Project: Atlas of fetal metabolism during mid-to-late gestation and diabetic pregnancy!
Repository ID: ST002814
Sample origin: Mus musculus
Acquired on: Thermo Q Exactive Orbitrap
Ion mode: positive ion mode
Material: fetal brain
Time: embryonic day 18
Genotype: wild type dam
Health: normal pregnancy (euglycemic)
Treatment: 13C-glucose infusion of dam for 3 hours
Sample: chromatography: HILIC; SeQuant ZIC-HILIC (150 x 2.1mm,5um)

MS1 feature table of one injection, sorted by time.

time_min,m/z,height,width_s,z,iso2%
21.46,484.893,6.4e3,129,-,-
21.46,201.159,5.0e3,87,-,-
21.46,447.345,4.9e3,56,-,-
21.52,164.930,1.5e4,170,-,-
21.52,156.002,1.4e4,153,-,-
21.52,233.967,1.2e4,169,-,-
21.52,300.922,1.1e4,152,-,-
21.52,232.117,5.1e3,80,-,-
21.52,205.118,4.9e3,28,-,-
21.52,239.931,4.9e3,125,-,-
21.58,141.050,4.7e4,194,-,-
21.58,294.055,7.5e3,149,-,-
21.58,110.060,5.6e3,70,-,-
21.58,161.050,5.3e3,73,-,-
21.58,384.219,4.8e3,69,-,-
21.58,107.086,4.8e3,63,-,-
21.58,178.099,4.7e3,70,-,-
21.58,154.086,4.6e3,56,-,-
21.64,118.005,6.9e3,142,-,-
21.70,198.961,1.1e4,149,-,-
21.70,337.939,9.2e3,139,-,-
21.70,230.174,4.1e3,31,-,-
21.75,212.012,4.9e4,45,-,-
21.75,162.045,1.3e4,211,-,-
21.75,245.019,1.0e4,149,-,-
21.75,359.921,9.2e3,153,-,-
21.75,254.063,6.2e3,139,-,-
21.81,142.005,2.9e4,160,-,-
21.81,212.052,2.0e4,21,-,-
21.81,375.924,4.7e3,55,-,-
21.87,212.126,5.0e4,69,-,-
21.87,212.057,2.8e4,14,-,-
21.87,178.968,1.8e4,146,-,-
21.87,187.107,5.2e3,56,-,-
21.87,164.024,4.4e3,38,-,-
21.93,199.995,2.8e4,153,-,-
21.93,180.002,9.8e3,150,-,-
21.93,129.091,9.7e3,482,-,-
21.93,201.972,6.8e3,101,-,-
21.93,437.896,5.5e3,56,-,-
21.93,100.039,5.4e3,59,-,-
21.93,99.055,5.2e3,59,-,-
21.99,212.175,5.0e4,14,-,-
21.99,273.959,4.9e4,169,-,-
21.99,121.019,2.3e4,218,-,-
21.99,274.993,2.2e4,179,-,-
21.99,251.977,1.8e4,176,-,-
21.99,203.006,9.3e3,153,-,-
21.99,263.960,6.2e3,83,-,-
21.99,199.014,4.9e3,38,-,-
21.99,133.097,4.8e3,52,-,-
22.04,163.029,2.1e4,215,-,-
22.04,258.928,6.1e3,139,-,-
22.04,335.906,5.1e3,21,-,-
22.04,175.989,4.5e3,21,-,-
22.04,284.294,4.3e3,55,-,-
22.10,212.177,4.9e4,78,-,-
22.10,199.979,9.0e3,149,-,-
22.10,143.048,8.1e3,170,-,-
22.16,140.997,1.6e4,204,-,-
22.16,219.971,8.4e3,149,-,-
22.16,259.962,7.2e3,139,-,-
22.16,125.019,5.6e3,51,-,-
22.16,354.034,5.4e3,132,-,-
22.16,304.954,4.9e3,58,-,-
22.22,217.179,1.3e5,224,-,-
22.22,119.039,1.2e5,214,-,-
22.22,212.103,5.4e4,85,-,-
22.22,212.014,4.2e4,27,-,-
22.22,195.982,3.8e4,160,-,-
22.22,97.992,3.6e4,180,-,-
22.22,180.044,3.2e4,197,-,-
22.22,173.016,2.6e4,160,-,-
22.22,166.064,2.3e4,190,-,-
22.22,145.018,1.9e4,248,-,-
22.22,247.982,1.8e4,156,-,-
22.22,165.067,1.6e4,187,-,-
22.22,269.003,1.3e4,149,-,-
22.22,168.043,1.3e4,208,-,-
22.22,260.997,1.2e4,142,-,-
22.22,174.013,1.0e4,146,-,-
22.22,203.993,9.5e3,149,-,-
22.22,325.959,7.9e3,142,-,-
22.22,162.070,7.5e3,170,-,-
22.22,271.089,7.5e3,146,-,-
22.22,140.021,6.8e3,160,-,-
22.22,403.936,6.6e3,135,-,-
22.22,223.050,6.5e3,180,-,-
22.22,419.913,6.5e3,55,-,-
22.22,360.901,6.3e3,111,-,-
22.22,188.024,6.0e3,38,-,-
22.22,304.986,5.7e3,104,-,-
22.22,141.127,5.2e3,146,-,-
22.22,137.025,5.1e3,34,-,-
22.22,257.967,5.0e3,125,-,-
22.22,84.045,4.7e3,69,-,-
22.22,207.072,4.6e3,45,-,-
22.22,154.086,4.4e3,31,-,-
22.27,197.016,7.3e4,176,-,-
22.27,182.023,5.8e4,215,-,-
22.27,250.993,2.7e4,169,-,-
22.27,174.000,2.5e4,153,-,-
22.27,139.029,1.1e4,208,-,-
22.27,277.957,9.1e3,169,-,-
22.27,281.970,6.8e3,125,-,-
22.27,129.066,6.5e3,201,-,-
22.27,282.924,6.5e3,125,-,-
22.27,88.058,6.3e3,201,-,-
22.27,192.159,4.5e3,62,-,-
22.33,212.138,2.2e4,45,-,-
22.33,95.040,1.1e4,173,-,-
22.39,124.097,3.3e4,889,-,-
22.39,282.972,1.6e4,160,-,-
22.39,120.023,1.5e4,211,-,-
22.39,196.966,1.3e4,156,-,-
22.39,177.148,8.1e3,221,-,-
22.39,222.946,7.6e3,149,-,-
22.39,200.183,6.0e3,167,-,-
22.39,142.051,5.5e3,135,-,-
22.39,171.120,5.1e3,153,-,-
22.39,191.027,4.9e3,69,-,-
22.39,545.996,4.8e3,55,-,-
22.39,136.105,4.5e3,21,-,-
22.44,157.028,1.3e4,177,-,-
22.44,217.949,7.7e3,142,-,-
22.56,166.046,8.2e4,221,-,-
22.56,195.977,2.2e4,148,-,-
22.56,100.024,6.0e3,104,-,-
22.61,164.066,1.4e5,194,-,-
22.61,139.017,1.4e5,187,-,-
22.61,123.040,9.3e4,204,1,14
22.61,120.972,4.7e4,159,-,-
22.61,203.955,3.1e4,159,-,-
22.61,136.949,2.1e4,152,-,-
22.61,212.075,1.8e4,24,-,-
22.61,197.008,1.6e4,142,-,-
22.61,239.963,1.4e4,142,-,-
22.61,304.936,8.7e3,128,-,-
22.61,143.030,6.6e3,180,-,-
22.61,267.976,5.4e3,65,-,-
22.61,116.107,5.1e3,128,-,-
22.61,94.065,4.7e3,48,-,-
22.67,186.944,5.6e4,159,1,-
22.67,122.006,5.0e4,156,1,11
22.67,202.921,4.9e4,152,-,-
22.67,137.983,4.7e4,159,-,-
22.67,135.066,4.2e4,193,-,-
22.67,162.929,3.8e4,159,-,-
22.67,274.056,2.8e4,155,-,-
22.67,275.090,2.6e4,152,-,-
22.67,290.033,2.5e4,134,-,-
22.67,226.936,2.2e4,156,-,-
22.67,291.067,2.2e4,159,-,-
22.67,163.032,1.8e4,163,-,-
22.67,268.892,1.6e4,152,-,-
22.67,356.005,1.5e4,121,-,-
22.67,340.028,9.9e3,142,-,-
22.67,200.931,9.9e3,117,-,-
22.67,261.945,9.6e3,138,-,-
22.67,260.911,8.7e3,142,-,-
22.67,220.919,8.5e3,145,-,-
22.67,198.096,6.8e3,187,-,-
22.73,199.169,1.3e5,238,1,-
22.73,128.953,9.8e4,176,-,-
22.73,212.084,8.2e4,231,-,-
22.73,168.946,4.3e4,176,-,-
22.73,212.064,2.7e4,37,-,-
22.73,234.917,1.1e4,17,-,-
22.73,190.143,9.2e3,270,-,-
22.73,202.068,9.1e3,145,-,-
22.78,370.232,2.6e4,26,-,-
22.78,212.115,2.2e4,40,-,-
22.78,129.127,2.1e4,231,-,-
22.78,212.071,1.9e4,40,-,-
22.78,212.077,1.5e4,75,-,-
22.78,162.112,1.4e4,33,-,-
22.78,173.128,1.3e4,227,-,-
22.78,293.221,1.3e4,16,-,-
22.78,243.137,1.3e4,40,-,-
22.78,340.040,1.1e4,23,-,-
22.78,192.167,1.0e4,27,-,-
22.84,432.236,1.1e5,20,1,-
22.84,304.247,9.5e4,36,1,-
22.84,212.105,7.0e4,210,-,-
22.84,415.210,6.9e4,20,1,-
22.84,212.013,6.1e4,40,-,-
22.84,212.058,6.0e4,37,-,-
22.84,329.004,5.0e4,23,-,-
22.84,332.278,4.3e4,20,-,-
22.84,315.252,3.8e4,20,-,-
22.84,258.242,3.6e4,20,-,-
22.84,318.299,3.2e4,20,-,-
22.84,351.936,2.9e4,158,-,-
22.84,297.959,2.6e4,183,-,-
22.84,212.033,2.5e4,53,-,-
22.84,374.902,2.5e4,27,-,-
22.84,111.117,2.4e4,231,-,-
22.84,287.221,2.4e4,37,-,-
22.84,196.080,2.3e4,183,-,-
22.84,346.981,2.3e4,130,-,-
